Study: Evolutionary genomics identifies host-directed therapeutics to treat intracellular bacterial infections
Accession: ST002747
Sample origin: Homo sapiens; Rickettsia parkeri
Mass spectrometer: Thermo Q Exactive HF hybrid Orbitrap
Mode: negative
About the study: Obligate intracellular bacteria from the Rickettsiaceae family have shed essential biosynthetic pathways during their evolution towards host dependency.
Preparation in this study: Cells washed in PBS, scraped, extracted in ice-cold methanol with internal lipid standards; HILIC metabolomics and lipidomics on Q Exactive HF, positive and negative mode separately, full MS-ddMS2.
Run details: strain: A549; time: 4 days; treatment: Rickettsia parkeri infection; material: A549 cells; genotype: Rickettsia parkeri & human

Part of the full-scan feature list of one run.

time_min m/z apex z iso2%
5.36 126.9049 9.3e5 - -
5.36 530.3025 1.3e5 1 33
5.37 552.3675 1.5e5 - -
5.37 241.0723 1.2e5 - -
5.37 277.1405 1.1e5 - -
5.37 140.9860 1.9e5 - -
5.40 480.3098 4.6e5 - -
5.40 143.0461 4.0e5 1 -
5.40 303.0268 3.1e5 - -
5.40 111.0563 2.0e5 - -
5.41 526.3516 7.3e5 1 7
5.41 315.8957 1.7e5 - -
5.41 287.0107 1.6e5 - -
5.41 329.9620 1.4e5 - -
5.41 450.2629 1.1e5 1 -
5.41 190.0323 1.0e5 - -
5.42 61.9882 1.1e6 - -
5.42 288.9588 3.5e5 - -
5.42 227.0075 3.3e5 - -
5.42 478.2941 2.3e5 - -
5.42 278.9299 1.7e5 - -
5.42 316.9038 1.7e5 - -
5.43 225.0106 9.5e5 - -
5.43 252.0296 4.9e5 - -
5.43 189.0828 2.2e5 - -
5.43 91.0201 2.2e5 - -
5.43 401.0569 1.8e5 - -
5.44 257.0214 3.1e5 1 -
5.44 314.9069 2.6e5 - -
5.45 313.8989 2.7e5 - -
5.45 246.9926 2.1e5 - -
5.45 189.0793 2.0e5 - -
5.45 90.9869 1.8e5 - -
5.45 481.3132 1.4e5 1 -
5.45 197.8079 4.6e5 - -
5.45 91.0191 2.3e5 - -
5.46 512.2995 2.1e5 1 -
5.46 90.9880 2.2e5 - -
5.46 188.9870 1.9e5 - -
5.46 485.3380 1.3e5 - -
5.46 568.3624 1.3e5 1 -
5.47 274.0117 1.0e5 - -
5.48 116.9285 4.8e5 - -
5.48 573.3906 2.1e5 1 -
5.49 452.2786 2.2e5 1 -
5.50 483.2730 1.2e5 1 -
5.51 189.8580 4.0e5 - -
5.51 341.0674 2.2e5 1 -
5.51 140.9860 1.9e5 - -
5.53 540.3313 5.5e5 1 -
5.53 96.9696 4.0e5 - -
5.53 311.1403 1.0e5 - -
5.54 90.9875 2.5e5 - -
5.54 108.9964 1.4e5 - -
5.54 61.9882 1.0e6 - -
5.54 195.8108 3.9e5 - -
5.54 438.2993 1.8e5 - -
5.54 172.8678 1.1e5 - -
5.55 164.8360 7.5e5 1 12
5.55 187.8610 6.3e5 - -
5.55 170.8707 1.5e5 - -
5.55 240.9108 9.4e4 - -
5.55 255.8222 4.5e5 - -
5.55 257.8192 4.3e5 - -
5.55 199.8050 2.3e5 - -
5.55 158.8466 1.6e5 - -
5.55 259.8162 1.5e5 - -
5.57 464.3149 1.0e5 1 -
5.58 248.0801 4.5e5 2 -
5.58 497.1675 2.7e5 1 8
5.58 526.3517 2.2e5 1 -
5.61 116.9285 5.2e5 - -
5.61 214.0218 1.7e5 - -
5.61 265.0190 1.2e5 - -
5.63 436.2834 5.5e5 1 -
5.63 424.1550 1.0e5 1 -
5.63 460.1318 1.1e5 1 29
5.63 241.0722 9.7e4 2 -
5.65 885.5508 3.9e5 - -
5.65 883.5352 1.4e5 1 -
5.66 157.0367 1.2e6 1 -
5.66 116.9285 5.3e5 - -
5.66 277.1557 2.6e5 1 -
5.66 886.5545 2.1e5 - -
5.69 859.5349 1.8e5 - -
5.70 61.9883 1.2e6 - -
5.70 192.0336 1.1e6 1 4
5.70 91.0192 2.2e5 - -
5.70 252.0878 1.7e5 - -
5.70 758.4987 1.3e5 - -
5.70 857.5195 9.2e4 - -
5.71 116.9285 5.2e5 - -
5.71 732.4831 1.5e5 1 15
5.71 334.1621 9.7e4 - -
5.72 480.3100 3.2e5 1 -
5.73 116.9285 5.2e5 - -
5.73 861.5498 1.5e5 - -
5.74 478.2941 1.3e5 - -
5.75 104.0176 1.1e6 1 4
5.75 151.9845 1.0e6 1 9
5.75 810.5302 2.5e5 1 -
5.75 213.8953 1.4e5 - -
5.75 215.8922 9.3e4 - -
5.76 61.9883 1.2e6 - -
5.77 812.5447 1.3e5 - -
5.77 833.5197 1.2e5 - -
5.77 191.0197 1.2e5 - -
5.78 784.5144 1.1e5 1 -
5.78 116.9285 5.5e5 - -
5.78 452.2785 1.9e5 1 -
5.78 317.0066 9.0e4 - -
5.78 160.0615 1.1e6 - -
5.78 786.5300 4.4e5 1 -
5.78 275.1039 1.8e5 1 -
5.78 311.1402 1.3e5 1 -
5.78 349.0129 1.0e5 - -
5.79 788.5455 6.2e5 1 13
5.81 758.4986 1.6e5 1 -
5.82 885.5509 9.7e5 1 -
5.82 887.5658 8.9e5 1 -
5.82 760.5143 7.5e5 1 12
5.82 883.5351 2.1e5 1 -
5.82 126.9049 7.2e5 - -
5.82 438.2991 1.1e5 1 -
5.82 173.9261 2.0e5 - -
5.82 260.0962 1.9e5 - -
5.84 116.9285 4.8e5 - -
5.84 859.5351 4.6e5 1 -
5.84 732.4832 2.7e5 1 12
5.84 300.0775 2.3e5 1 -
5.84 857.5196 1.9e5 1 -
5.84 889.5757 1.7e5 1 -
5.84 334.9973 9.2e4 - -
5.84 302.9911 9.1e4 - -
5.85 344.1827 9.8e4 - -
5.86 861.5504 3.9e5 1 26
5.88 91.0192 2.2e5 - -
5.88 116.9285 5.0e5 - -
5.89 96.9696 4.4e5 - -
5.90 833.5196 2.7e5 1 -
5.90 835.5341 1.7e5 1 -
5.92 61.9882 1.3e6 - -
5.93 257.8192 4.9e5 - -
5.93 259.8161 1.6e5 - -
5.94 255.8222 4.9e5 - -
5.94 197.8079 3.3e5 - -
5.95 195.8108 2.5e5 - -
5.95 199.8049 1.5e5 - -
5.96 61.9882 1.3e6 - -
5.96 126.8809 1.4e5 - -
5.96 273.1457 1.2e5 - -
5.97 128.9595 1.6e5 - -
5.99 173.0454 2.8e5 1 -
5.99 61.9882 1.3e6 - -
5.99 116.9285 6.1e5 - -
5.99 213.8797 1.0e5 - -
6.00 94.9807 1.2e5 - -
6.00 126.8809 1.7e5 - -
6.02 316.1666 1.4e5 1 -
6.04 279.1481 2.4e5 1 34
6.04 148.0073 1.1e5 - -
6.05 116.9285 5.8e5 - -
6.05 119.0540 1.6e5 - -
6.05 311.1589 1.1e5 1 -
6.05 164.0387 1.3e5 - -
6.07 163.8394 1.2e5 - -
6.07 166.8331 1.7e5 - -
6.08 61.9882 1.3e6 - -
6.08 146.9659 1.6e5 - -
6.09 187.8610 1.1e6 1 63
6.09 92.9280 1.4e5 - -
6.09 161.8424 1.3e5 - -
6.09 136.9097 1.2e5 - -
6.10 96.9696 7.2e5 - -
6.10 227.1037 4.1e5 1 -
6.10 170.8707 3.3e5 - -
6.10 180.8996 3.3e5 - -
6.10 240.9109 1.3e5 - -
6.10 258.9158 1.3e5 - -
6.10 315.8333 1.2e5 - -
6.10 182.8965 1.2e5 - -
6.10 141.8679 1.2e5 - -
6.10 191.8551 1.1e5 - -
6.10 61.9882 1.3e6 - -
6.10 116.9285 5.9e5 - -
6.10 158.8466 3.6e5 - -
6.10 300.0774 1.7e5 1 -
6.10 126.8809 1.7e5 - -
6.10 128.8780 1.1e5 - -
6.10 94.9251 9.2e4 - -
6.12 154.9281 1.1e5 - -
6.12 119.9469 9.5e4 - -
6.12 102.9568 1.4e5 - -
6.13 172.8677 2.1e5 - -
6.13 263.1401 1.8e5 - -
6.14 140.9860 2.8e5 - -
6.14 165.0224 2.2e5 - -
6.15 337.0889 1.1e5 - -
6.17 274.0933 5.2e5 1 -
6.17 116.9285 4.6e5 - -
6.18 548.2495 9.4e4 1 27
6.18 512.2726 2.6e5 1 -
6.19 161.0455 1.3e6 1 -
6.19 277.1557 7.6e5 1 -
6.19 140.9860 2.5e5 - -
6.19 316.1665 1.5e5 1 -
6.20 441.2357 1.4e5 1 -
6.20 171.0330 1.3e5 - -
6.20 90.9870 1.9e5 - -
6.20 227.0674 1.8e5 - -
6.21 181.0618 9.0e5 1 -
6.21 140.9860 2.4e5 - -
6.21 449.1429 2.0e5 - -
6.21 403.1373 1.2e5 1 -
6.21 207.0097 1.1e5 - -
6.22 351.1439 1.8e5 1 40
6.22 439.1140 1.6e5 - -
6.24 116.9285 4.4e5 - -
6.26 90.9873 2.2e5 - -
6.26 225.0195 1.7e5 - -
6.26 227.0166 1.6e5 - -
6.26 129.9943 1.1e5 - -
6.27 252.0384 1.2e5 - -
6.27 268.0770 7.0e5 - -
6.27 126.9049 6.3e5 - -
6.27 413.0039 2.0e5 1 15
6.27 325.0321 1.6e5 - -
6.27 256.0988 2.7e5 1 -
6.28 348.1929 1.4e5 - -
6.29 330.0692 3.9e5 - -
6.30 335.0610 3.5e5 1 -
6.30 135.0311 1.3e5 - -
6.31 303.0502 1.1e6 - -
6.31 305.0471 3.7e5 - -
6.31 535.1545 2.7e5 1 -
6.31 365.0504 1.9e5 - -
6.31 197.8079 1.6e5 - -
6.31 899.5063 1.1e5 - -
6.32 116.9285 5.2e5 - -
6.32 261.1279 1.3e5 - -
6.32 195.8108 1.3e5 - -
6.32 126.8809 1.0e5 - -
6.32 91.0192 2.4e5 - -
6.33 571.1312 1.6e5 1 32
6.33 433.1002 1.1e5 1 -
6.34 121.0294 5.1e5 - -
6.34 233.0068 1.3e5 - -
6.34 499.1257 9.7e4 - -
6.35 189.8580 4.6e5 - -
6.35 290.8920 2.8e5 - -
6.35 292.8890 2.0e5 - -
6.35 304.0539 1.3e5 - -
6.35 314.2086 1.1e5 - -
6.36 61.9882 1.1e6 - -
6.36 96.9696 6.1e5 - -
6.36 173.0040 1.5e5 - -
6.36 546.2833 1.2e5 1 -
6.36 295.1122 9.4e4 - -
6.39 61.9882 1.2e6 - -
6.39 90.9874 2.3e5 - -
6.39 544.2678 2.1e5 1 -
6.40 116.9285 5.1e5 - -
6.40 91.0052 1.9e5 - -
6.40 550.3156 1.0e5 1 -
6.40 649.3365 1.6e5 1 20
6.41 187.9417 2.7e5 - -
6.41 520.2683 2.6e5 1 -
6.42 315.0811 9.7e4 - -
6.43 61.9882 1.1e6 - -
6.43 237.0647 5.6e5 1 37
6.43 264.0837 4.1e5 1 -
6.43 635.3207 2.0e5 1 -
6.43 232.9313 2.0e5 - -
6.43 170.9968 1.5e5 - -
6.43 299.0318 1.5e5 - -
6.43 259.1297 1.4e5 - -
6.43 645.3053 1.1e5 1 -
6.43 314.2086 9.7e4 - -
6.44 267.0210 1.5e5 - -
6.44 185.0567 9.5e5 1 -
6.44 91.0201 2.3e5 - -
6.44 302.9910 1.1e5 - -
6.45 289.0864 4.1e5 - -
6.45 197.0567 2.6e5 - -
6.45 202.0913 2.1e5 1 -
6.45 285.0004 1.9e5 1 -
6.45 317.0065 1.6e5 - -
6.45 191.0197 1.6e5 - -
6.45 69.0349 1.3e5 - -
6.45 213.8797 1.3e5 - -
6.45 349.0128 9.8e4 - -
6.46 229.9371 1.1e5 - -
6.46 510.3199 1.5e5 1 -
6.46 91.0069 9.5e4 - -
6.46 330.9694 9.4e4 - -
6.47 140.9860 2.8e5 - -
6.47 61.9882 1.1e6 - -
6.47 90.9882 2.4e5 - -
6.48 150.0420 1.1e6 1 -
6.48 607.2894 2.1e5 1 -
6.49 255.8222 6.2e5 - -
6.49 116.9285 4.6e5 - -
6.49 595.2894 6.2e5 1 -
6.49 189.8580 4.3e5 - -
6.49 197.8078 1.5e5 - -
6.49 625.3363 1.2e5 1 -
6.50 496.2686 8.1e5 1 -
6.50 165.0224 1.9e5 - -
6.52 593.2736 3.8e5 1 -
6.52 302.1510 9.1e4 - -
6.52 230.1590 3.8e5 1 -
6.52 299.0162 9.1e4 - -
6.53 66.5921 2.9e5 - -
6.53 91.0192 2.3e5 - -
6.53 66.5933 1.7e5 - -
6.53 149.8302 1.1e5 - -
6.53 699.2451 1.0e5 1 -
6.54 90.9883 2.3e5 - -
6.54 667.3084 1.7e5 1 -
6.55 144.0301 1.2e5 - -
6.55 569.2735 3.9e5 1 -
6.56 263.1401 9.6e5 1 -
6.56 134.8651 8.2e5 - -
6.56 187.8609 8.0e5 - -
6.56 189.8580 5.3e5 - -
6.56 170.8707 2.9e5 - -
6.56 136.8630 2.7e5 - -
6.56 261.1278 2.2e5 - -
6.56 315.8332 1.9e5 - -
6.56 126.8809 1.6e5 - -
6.56 172.8678 1.5e5 - -
6.56 317.8303 1.3e5 - -
6.56 191.8551 9.3e4 - -
6.57 132.8678 1.0e6 - -
6.57 265.8509 1.4e5 - -
6.58 193.8155 9.4e5 - -
6.58 297.8690 8.4e5 1 90
6.58 215.8684 4.7e5 - -
6.58 258.8188 4.6e5 - -
6.58 179.8403 4.5e5 - -
6.58 261.8923 4.2e5 - -
6.58 198.8082 3.7e5 - -
6.58 181.8374 3.6e5 - -
6.58 196.8113 3.3e5 - -
6.58 219.8453 3.3e5 - -
6.58 217.8654 2.8e5 - -
6.58 261.8131 2.7e5 - -
6.58 263.8894 2.6e5 - -
6.58 301.8629 2.4e5 - -
6.58 221.8423 2.1e5 - -
6.58 299.1167 1.6e5 - -
6.58 203.8443 1.4e5 - -
6.58 154.9281 1.4e5 - -
6.58 183.8344 1.3e5 - -
6.58 163.8973 1.1e5 - -
6.58 267.8479 9.3e4 - -
6.59 209.8337 5.0e5 - -
6.59 256.8219 4.4e5 - -
6.59 253.8268 3.9e5 - -
6.59 221.9028 2.6e5 - -
6.59 125.8730 1.9e5 - -
6.59 260.8158 1.5e5 - -
6.59 127.8701 1.1e5 - -
6.59 161.8499 1.0e5 - -
6.59 169.8338 9.3e4 - -
6.59 163.8469 9.0e4 - -
6.60 327.1351 5.3e5 1 -
6.60 264.1488 4.5e5 1 35
6.60 108.9018 1.3e5 - -
6.60 557.3103 1.2e5 - -
6.60 158.8467 1.3e6 - -
6.60 94.9251 1.1e6 - -
6.60 174.8394 4.9e5 - -
6.60 172.8423 4.3e5 - -
6.60 363.1119 4.2e5 1 36
6.60 293.1506 2.3e5 1 -
6.60 311.1184 1.7e5 - -
6.60 329.1272 1.4e5 - -
6.60 159.8451 1.3e5 - -
6.60 176.8366 1.2e5 - -
6.60 203.7990 9.9e4 - -
6.60 184.9855 9.6e4 - -
6.61 161.8423 6.2e5 - -
6.61 78.9590 3.5e5 - -
6.61 195.8609 1.3e5 - -
6.62 134.9433 5.2e5 - -
6.62 163.8394 5.0e5 - -
6.62 174.9468 4.8e5 - -
6.62 210.9313 2.6e5 - -
6.62 208.9345 6.4e5 - -
6.62 90.9873 2.5e5 - -
6.66 91.0203 1.9e5 - -
6.66 162.8028 1.3e5 - -
6.68 72.9431 4.7e5 - -
6.70 328.4841 1.2e5 - -
6.71 249.0549 1.2e5 - -
6.72 70.9461 9.0e5 - -
6.72 356.9830 1.5e5 - -
6.72 354.9859 1.4e5 - -
6.72 213.8797 1.0e5 - -
